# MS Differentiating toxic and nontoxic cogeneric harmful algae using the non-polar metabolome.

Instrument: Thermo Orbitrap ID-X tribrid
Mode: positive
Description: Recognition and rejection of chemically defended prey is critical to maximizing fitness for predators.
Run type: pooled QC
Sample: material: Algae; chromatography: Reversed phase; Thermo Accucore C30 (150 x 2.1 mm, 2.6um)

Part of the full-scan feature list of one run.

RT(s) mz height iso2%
490 1119.914 2.0e6 -
490 1700.478 1.8e6 -
490 1132.927 1.5e6 38
490 1090.904 1.3e6 -
490 1534.303 1.2e6 59
490 849.774 1.0e6 -
490 1584.319 9.8e5 60
490 1082.911 8.5e5 -
490 742.674 7.8e5 -
490 1086.870 6.1e5 -
490 1730.446 5.7e5 -
490 1553.348 1.3e6 72
490 876.802 7.0e5 -
491 1508.288 1.9e6 61
491 1118.911 1.5e6 -
491 875.710 1.4e6 -
491 825.694 3.4e6 19
491 1053.788 1.7e6 25
491 982.822 1.6e6 -
492 1114.901 1.6e6 25
492 1088.885 1.4e6 -
492 1202.911 1.4e6 43
492 1214.932 1.1e6 -
492 894.812 8.6e5 -
493 1190.932 1.5e6 42
493 959.826 1.2e6 -
493 1865.564 6.8e5 105
493 1794.485 3.3e6 -
493 1556.368 6.8e5 -
494 877.726 3.6e6 -
494 954.791 3.2e6 29
494 972.802 2.2e6 -
494 1783.480 1.1e6 -
494 968.864 1.1e6 -
495 928.832 1.4e6 -
495 901.805 2.1e6 -
495 852.713 2.0e6 -
495 173.449 2.0e6 -
495 976.833 1.6e6 -
495 904.776 1.1e6 -
495 879.732 9.4e5 -
495 965.836 7.2e5 -
495 1859.512 7.0e5 -
495 926.854 5.8e5 -
496 1701.490 4.7e6 70
496 1675.475 3.6e6 63
496 551.503 1.1e6 -
496 1879.569 8.5e5 66
496 1032.895 4.6e6 -
496 856.776 3.4e6 27
496 1020.886 2.8e6 -
496 577.519 2.4e6 -
496 900.802 2.3e6 -
496 1832.493 1.6e6 -
496 173.448 1.5e6 -
496 964.816 1.3e6 -
496 975.812 1.3e6 -
496 963.812 1.3e6 -
496 1699.476 1.2e6 -
496 573.488 1.2e6 -
496 1782.476 1.1e6 -
496 1756.462 1.1e6 -
496 943.715 1.1e6 -
496 1089.888 1.0e6 -
496 649.519 9.5e5 -
496 623.503 8.9e5 -
497 1806.477 1.6e6 -
497 1808.485 1.3e6 -
497 914.802 6.3e5 -
498 978.848 3.1e6 -
498 808.739 1.7e6 -
498 937.798 9.6e5 -
498 938.817 9.6e5 -
498 361.222 6.6e5 -
498 914.817 6.3e5 -
498 1851.149 6.3e5 -
498 1217.951 1.9e6 -
498 1833.497 1.8e6 37
498 953.835 1.3e6 -
498 1757.465 1.2e6 -
498 875.790 1.0e6 -
498 1780.462 1.0e6 -
498 1008.838 9.6e5 -
498 964.833 8.8e5 -
498 1735.516 8.2e5 86
498 1005.868 6.5e5 -
499 1152.895 2.7e6 -
499 1807.481 2.3e6 -
499 952.833 1.4e6 -
499 1730.447 5.6e5 -
499 940.833 5.8e5 -
500 1216.948 1.9e6 -
500 1166.932 1.4e6 -
500 1218.955 1.2e6 -
500 1050.849 8.9e5 -
500 1879.569 8.8e5 -
500 782.723 7.9e5 -
500 978.885 7.7e5 -
500 792.780 7.5e5 -
500 908.807 4.0e6 29
